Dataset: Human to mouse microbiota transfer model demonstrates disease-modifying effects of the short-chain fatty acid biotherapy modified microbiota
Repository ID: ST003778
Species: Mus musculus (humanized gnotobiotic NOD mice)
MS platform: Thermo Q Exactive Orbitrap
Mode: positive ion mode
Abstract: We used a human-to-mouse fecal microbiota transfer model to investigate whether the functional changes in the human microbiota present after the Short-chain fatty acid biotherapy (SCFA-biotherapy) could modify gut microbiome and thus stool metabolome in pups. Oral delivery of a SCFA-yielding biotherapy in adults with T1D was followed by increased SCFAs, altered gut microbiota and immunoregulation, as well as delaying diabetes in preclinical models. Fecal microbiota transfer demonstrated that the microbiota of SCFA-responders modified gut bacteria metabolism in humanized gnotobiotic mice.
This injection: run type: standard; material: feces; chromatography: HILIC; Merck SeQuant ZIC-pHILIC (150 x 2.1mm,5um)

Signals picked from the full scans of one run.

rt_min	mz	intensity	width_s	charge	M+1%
12.58	318.9004	7.8e5	212	-	-
12.71	116.0708	1.0e6	16	-	-
12.77	296.9186	6.4e5	379	-	-
12.77	212.0789	4.3e5	9	-	-
12.78	351.7523	7.7e5	237	-	-
12.88	374.8579	4.3e5	178	-	-
12.89	475.3260	6.6e5	216	-	-
12.94	168.9465	1.6e6	439	-	-
13.12	97.9915	1.9e6	80	-	-
13.12	192.0873	6.1e5	17	-	-
13.15	274.0901	4.7e5	49	1	15
13.21	351.2508	1.7e6	285	-	-
13.48	173.0425	2.3e6	70	-	-
13.59	212.1123	6.2e5	36	-	-
13.65	217.0688	2.3e6	14	1	8
13.81	212.1292	4.6e5	20	-	-
13.86	157.1703	4.8e5	61	-	-
13.91	104.0707	2.7e7	14	1	4
14.18	203.0532	1.1e7	26	1	8
14.26	198.0978	2.5e6	25	-	-
14.27	219.0270	1.8e6	28	1	9
14.46	186.9446	4.2e5	360	-	-
14.64	130.1593	2.0e6	46	-	-
14.70	90.0550	6.1e5	7	-	-
14.77	268.8936	1.2e6	372	-	-
14.80	156.0771	5.3e5	49	-	-
14.81	90.0551	1.3e6	7	1	6
15.02	222.0978	9.4e5	12	-	-
15.09	198.9961	4.6e5	12	-	-
15.10	360.1503	4.8e5	14	1	19
15.12	365.1061	5.9e5	15	-	-
15.18	89.0711	4.5e5	279	-	-
15.39	122.0814	3.7e6	17	1	4
15.40	308.8862	4.7e5	367	-	-
15.42	104.0707	1.3e6	27	-	-
15.50	202.0692	9.1e6	46	1	7
15.50	218.0430	3.6e6	46	-	-
15.52	162.0765	3.2e6	47	1	4
15.52	180.0871	2.6e6	47	1	7
15.60	197.0452	5.0e5	13	-	-
15.74	96.9574	6.2e5	197	-	-
15.76	104.0708	1.2e6	313	-	-
15.77	166.0888	5.6e5	10	-	-
15.85	310.0755	6.0e5	90	-	-
16.00	288.0935	9.1e6	98	1	13
16.14	144.9277	1.1e6	246	-	-
16.16	103.0391	5.1e5	15	-	-
16.20	120.0657	3.8e7	14	1	5
16.20	166.0889	7.1e5	18	-	-
16.20	142.0477	6.3e5	14	-	-
16.22	102.0551	1.4e6	14	1	6
16.30	221.1136	5.7e5	14	-	-
16.47	166.0883	6.7e5	20	-	-
16.51	250.0514	2.0e6	191	-	-
16.75	89.0711	4.2e5	21	-	-
16.94	166.0886	6.2e5	22	-	-
17.05	166.0889	6.7e5	8	-	-
17.05	89.0711	4.8e5	50	-	-
17.47	202.9222	1.5e6	360	-	-
17.63	96.9574	6.7e5	109	-	-
17.72	227.6776	6.7e5	540	-	-
17.72	285.2415	4.8e5	329	-	-
17.79	162.9295	1.5e6	341	-	-
17.83	96.9574	6.1e5	63	-	-
17.91	89.0710	4.6e5	24	-	-
18.76	218.9752	7.3e5	36	-	-
18.80	142.9389	1.4e6	38	-	-
18.80	262.8884	7.7e5	29	-	-
18.84	106.0865	7.4e5	32	-	-
18.87	164.9209	1.0e6	80	-	-
18.99	204.9136	5.3e5	89	-	-
19.07	340.7614	2.2e7	926	-	-
19.50	340.2598	5.2e7	924	1	10
19.79	268.8938	6.7e5	185	-	-
20.19	89.0711	6.9e5	52	-	-
20.24	202.9223	1.2e6	306	-	-
20.62	89.0711	7.9e5	11	-	-
20.70	137.9842	6.3e5	835	-	-
20.72	104.1072	1.3e6	19	-	-
20.81	89.0711	7.5e5	12	-	-
21.23	139.0182	4.3e6	766	-	-
21.23	146.1655	1.2e6	194	-	-
21.23	166.0902	1.1e6	215	1	4
21.23	89.0711	8.7e5	16	-	-
21.23	164.0669	5.1e5	556	-	-
21.34	89.0711	7.9e5	30	-	-
21.52	123.0406	2.5e6	777	-	-
21.75	141.0512	5.8e5	448	-	-
21.76	97.9915	5.1e6	449	-	-
21.88	89.0711	4.8e5	29	-	-
23.26	97.9915	4.6e6	65	-	-
24.20	212.0873	8.5e5	4	-	-
24.34	212.0873	8.7e5	7	-	-
24.86	97.9915	4.8e6	99	-	-
25.58	212.1122	4.4e5	17	-	-
26.00	130.9331	7.6e5	354	-	-
26.26	212.1295	5.1e5	9	-	-
26.41	212.1122	4.3e5	34	-	-
26.44	116.0021	5.1e5	354	-	-
26.50	212.1288	4.4e5	10	-	-
26.55	97.9915	5.1e6	125	-	-
26.68	212.1290	5.2e5	10	-	-
26.89	236.8977	4.7e5	426	-	-
26.91	250.0515	1.5e6	225	1	10
26.92	96.9575	8.2e5	493	-	-
27.05	140.9974	9.9e5	139	-	-
27.07	234.0775	5.2e6	191	1	8
27.07	333.1469	1.0e6	8	1	19
27.07	193.0952	4.8e5	6	-	-
27.08	317.1727	3.8e6	8	1	19
27.10	104.0707	1.3e6	21	1	6
27.10	208.9914	5.3e5	9	-	-
27.10	299.1622	5.1e5	7	1	20
27.12	165.0551	3.2e6	10	1	10
27.12	161.0965	2.6e6	11	1	12
27.12	183.0658	2.4e6	10	1	10
27.12	221.1177	1.6e6	10	1	15
27.12	277.1802	1.5e6	10	1	21
27.12	312.2173	1.4e6	10	1	23
27.12	203.1074	1.2e6	10	1	18
27.12	139.0505	5.4e5	9	-	-
27.12	137.0600	5.1e5	10	-	-
27.13	296.2225	1.5e6	10	1	20
27.13	212.1168	7.4e5	73	-	-
27.15	102.0915	2.5e6	12	1	6
27.15	196.9550	1.7e6	9	-	-
27.15	294.2067	1.6e6	11	1	19
27.15	103.0867	8.3e5	12	-	-
27.15	123.0443	8.2e5	11	-	-
27.15	212.0790	7.6e5	107	-	-
27.15	101.0711	6.9e5	9	-	-
27.15	126.1028	5.7e5	7	-	-
27.16	274.9322	1.4e6	9	-	-
27.18	212.0955	9.7e7	199	1	8
27.18	171.1132	3.1e6	39	1	9
27.18	269.9768	7.1e5	6	-	-
27.21	313.9838	8.9e5	8	-	-
27.21	195.1022	4.7e5	181	-	-
27.21	391.9606	4.6e5	7	-	-
27.22	119.0817	5.6e5	19	-	-
27.22	318.9392	4.7e5	7	-	-
27.26	356.2557	5.2e5	4	-	-
27.27	349.2652	1.3e6	23	-	-
27.29	340.1901	5.9e5	6	-	-
27.29	271.2268	5.0e5	11	-	-
27.33	349.7669	6.9e5	28	-	-
27.35	194.0851	8.8e5	22	-	-
27.35	241.1548	4.2e5	9	-	-
27.36	449.9123	5.9e5	7	-	-
27.36	197.1542	5.8e5	8	-	-
27.36	430.8881	5.5e5	9	-	-
27.38	304.2486	1.3e6	20	-	-
27.38	116.1072	6.9e5	29	-	-
27.38	143.0399	6.1e5	35	-	-
27.38	113.0711	5.6e5	32	-	-
27.38	111.1170	5.6e5	16	-	-
27.38	170.1180	5.2e5	32	-	-
27.39	279.1593	3.4e6	18	-	-
27.39	207.1596	1.5e6	22	-	-
27.39	199.1699	1.3e6	19	-	-
27.39	256.1547	1.2e6	21	-	-
27.39	226.1806	7.8e5	22	-	-
27.39	228.1498	7.5e5	9	-	-
27.39	105.0337	7.0e5	21	-	-
27.39	370.2332	6.7e5	24	-	-
27.39	447.9160	6.4e5	16	-	-
27.39	182.1181	6.4e5	21	-	-
27.39	130.1229	6.3e5	17	-	-
27.39	462.8510	5.9e5	29	-	-
27.39	288.2536	5.8e5	12	-	-
27.39	276.1622	5.8e5	19	-	-
27.39	223.1810	5.3e5	17	-	-
27.39	240.1598	5.1e5	23	-	-
27.39	129.1276	4.2e5	22	-	-
27.39	236.1647	4.2e5	6	-	-
27.41	239.1283	1.2e7	23	1	19
27.41	163.0757	1.1e7	22	1	12
27.41	158.1543	4.9e6	20	1	13
27.41	497.3382	4.8e6	19	1	31
27.41	228.1960	4.7e6	20	-	-
27.41	223.0970	3.5e6	24	-	-
27.41	217.1077	2.7e6	42	-	-
27.41	343.1541	2.5e6	21	1	25
27.41	340.3262	2.3e6	5	-	-
27.41	114.0915	1.8e6	27	-	-
27.41	234.1856	1.7e6	21	-	-
27.41	254.1754	1.3e6	19	-	-
27.41	272.2590	1.2e6	19	-	-
27.41	149.1176	1.2e6	15	-	-
27.41	453.4478	1.1e6	4	-	-
27.41	275.1756	1.1e6	22	-	-
27.41	365.2073	9.0e5	11	-	-
27.41	131.1182	8.4e5	30	-	-
27.41	156.1022	6.2e5	19	-	-
27.41	379.2377	6.0e5	23	-	-
27.41	285.1817	5.8e5	6	-	-
27.41	280.2641	5.7e5	16	-	-
27.41	216.1962	5.5e5	16	-	-
27.41	308.2801	5.5e5	8	-	-
27.41	259.1691	5.2e5	17	-	-
